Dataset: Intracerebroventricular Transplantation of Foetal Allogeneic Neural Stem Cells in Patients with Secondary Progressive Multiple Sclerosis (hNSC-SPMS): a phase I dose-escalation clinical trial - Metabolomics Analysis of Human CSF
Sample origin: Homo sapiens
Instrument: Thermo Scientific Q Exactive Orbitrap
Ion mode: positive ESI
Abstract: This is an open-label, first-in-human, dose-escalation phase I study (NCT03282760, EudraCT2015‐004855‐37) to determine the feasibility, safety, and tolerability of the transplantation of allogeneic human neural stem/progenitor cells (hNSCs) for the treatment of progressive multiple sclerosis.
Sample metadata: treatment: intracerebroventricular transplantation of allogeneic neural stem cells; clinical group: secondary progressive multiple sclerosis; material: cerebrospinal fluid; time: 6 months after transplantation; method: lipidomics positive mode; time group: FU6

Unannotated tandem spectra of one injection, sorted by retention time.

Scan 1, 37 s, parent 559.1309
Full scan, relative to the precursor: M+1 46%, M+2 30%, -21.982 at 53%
(140.9796,36)
(147.0214,42)
(374.4466,40)
(390.0492,41)
(450.5288,43)
(533.0043,48)
(549.3571,42)
(559.1300,100)

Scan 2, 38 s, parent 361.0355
(55.4599,60)
(63.0347,70)
(92.6428,100)
(92.9738,69)
(96.8759,75)
(105.2426,79)

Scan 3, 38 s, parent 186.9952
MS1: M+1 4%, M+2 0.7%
(104.9927,100)

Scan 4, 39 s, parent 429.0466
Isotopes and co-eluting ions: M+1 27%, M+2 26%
(65.7988,72)
(74.4818,69)
(80.4403,70)
(107.4044,85)
(246.4507,76)
(315.3454,75)
(359.0315,81)
(361.1741,100)

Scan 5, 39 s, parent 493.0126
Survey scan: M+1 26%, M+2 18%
(66.9036,13)
(87.9607,13)
(104.9927,100)
(176.0483,15)
(186.9941,24)
(196.8756,16)
(247.0040,92)
(285.8886,20)
(314.9726,17)
(491.4560,17)

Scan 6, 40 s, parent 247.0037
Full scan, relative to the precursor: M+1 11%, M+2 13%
(96.9390,3)
(104.9927,100)
(127.1688,3)
(154.0077,3)

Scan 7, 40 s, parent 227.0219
(57.0253,5)
(62.9826,100)
(80.0977,6)
(103.1146,6)
(121.0164,35)
(128.9536,6)
(139.0270,17)
(144.0323,53)
(162.0426,29)
(163.0636,14)
(181.0745,19)
(227.0205,13)

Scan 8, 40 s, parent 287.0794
(62.9826,90)
(71.9287,37)
(204.9940,92)
(227.0218,100)
(227.0417,59)
(229.0014,62)

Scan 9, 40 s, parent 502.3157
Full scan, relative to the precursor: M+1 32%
(88.1125,100)
(232.1228,12)
(249.7456,11)
(478.2255,13)

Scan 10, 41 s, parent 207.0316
(71.0414,21)
(78.8738,22)
(142.0350,37)
(143.0368,100)
(161.0459,38)

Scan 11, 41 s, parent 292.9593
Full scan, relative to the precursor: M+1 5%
(53.6041,4)
(59.7300,4)
(61.8649,4)
(64.4483,4)
(68.2412,5)
(92.1552,5)
(128.9536,100)
(275.5903,6)

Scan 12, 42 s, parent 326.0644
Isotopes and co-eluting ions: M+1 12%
(62.9825,88)
(137.0007,51)
(261.0310,46)
(285.0381,100)

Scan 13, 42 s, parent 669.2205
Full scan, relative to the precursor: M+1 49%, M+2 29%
(54.9683,63)
(59.0612,100)
(61.8990,59)
(161.0909,65)
(446.2591,63)
(507.8696,69)

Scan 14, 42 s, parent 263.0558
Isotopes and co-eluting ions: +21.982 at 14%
(50.0766,6)
(54.9210,6)
(104.9928,79)
(119.0191,71)
(137.0298,42)
(161.0419,8)
(161.0660,64)
(179.0762,64)
(223.0449,7)
(230.0070,10)
(240.7331,11)
(263.0561,100)

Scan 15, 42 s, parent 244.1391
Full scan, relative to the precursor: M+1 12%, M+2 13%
(55.0245,2)
(78.0088,2)
(101.0089,10)
(119.0191,100)
(137.0295,72)
(142.0350,63)
(160.0455,35)
(161.0453,4)
(161.0658,95)
(164.9295,3)
(179.0764,69)
(184.0820,7)

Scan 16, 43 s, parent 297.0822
(58.9717,14)
(63.8988,15)
(69.0320,14)
(91.0581,33)
(281.0523,25)
(283.0315,100)

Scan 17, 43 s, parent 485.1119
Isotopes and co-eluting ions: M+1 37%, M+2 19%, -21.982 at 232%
(51.6046,42)
(52.4881,35)
(53.4994,37)
(59.0713,39)
(68.4055,41)
(70.8626,39)
(93.7411,46)
(220.1284,59)
(485.1118,100)

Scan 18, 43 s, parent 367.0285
(63.0310,82)
(95.6150,89)
(96.3967,100)
(127.1359,95)
(142.1763,98)
(300.4933,99)

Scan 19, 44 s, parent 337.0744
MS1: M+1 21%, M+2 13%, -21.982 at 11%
(67.4354,1)
(78.4903,1)
(114.4036,1)
(182.7976,1)
(202.3234,1)
(337.0746,100)

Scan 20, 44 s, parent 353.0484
(57.9961,26)
(128.9535,100)
(220.8815,27)
(337.3370,32)
(345.0992,30)

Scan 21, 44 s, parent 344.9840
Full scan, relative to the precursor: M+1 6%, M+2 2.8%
(53.9001,6)
(57.0659,6)
(62.9827,7)
(104.9927,100)
(261.0296,22)
(262.9817,34)
(295.7551,7)

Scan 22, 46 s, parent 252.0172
(55.9084,27)
(87.9929,34)
(229.0002,100)
(229.0197,45)
(247.0115,93)

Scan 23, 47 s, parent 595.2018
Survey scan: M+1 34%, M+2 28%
(59.0613,100)
(69.9547,63)
(112.1504,66)
(288.3581,78)
(363.0313,67)
(447.4327,66)
(491.0411,62)
(491.5269,72)
(575.1011,77)

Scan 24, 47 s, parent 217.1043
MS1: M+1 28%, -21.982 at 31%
(61.0283,13)
(62.9679,13)
(67.9096,14)
(213.2582,18)
(217.1043,100)

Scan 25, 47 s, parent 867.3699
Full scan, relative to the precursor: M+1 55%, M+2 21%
(72.0973,7)
(165.9565,6)
(174.9169,6)
(206.2327,6)
(453.1677,100)
(471.1528,8)
(652.9149,7)
(831.7078,7)

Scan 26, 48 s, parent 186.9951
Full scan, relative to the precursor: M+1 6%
(104.9928,100)
(145.0969,2)
(173.1625,2)
(180.0040,2)

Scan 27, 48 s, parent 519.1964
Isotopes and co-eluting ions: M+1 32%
(50.1512,10)
(69.1432,12)
(89.3314,12)
(92.4969,11)
(102.2155,13)
(274.6620,14)
(299.0609,16)
(313.5680,13)
(329.5065,13)
(382.6930,15)
(437.1921,100)

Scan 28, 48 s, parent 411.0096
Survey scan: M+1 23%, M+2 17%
(57.2606,14)
(64.6194,15)
(92.1554,16)
(104.9924,100)
(115.5030,16)
(132.3076,15)
(174.7818,18)
(247.0041,49)
(250.4459,19)
(334.4163,17)

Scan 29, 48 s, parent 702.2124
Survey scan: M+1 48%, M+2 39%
(88.0700,63)
(91.0580,71)
(353.3750,65)
(355.0726,100)
(676.4934,73)

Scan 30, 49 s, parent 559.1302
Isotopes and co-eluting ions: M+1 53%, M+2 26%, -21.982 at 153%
(52.0070,76)
(60.9854,88)
(72.0678,92)
(133.0179,100)
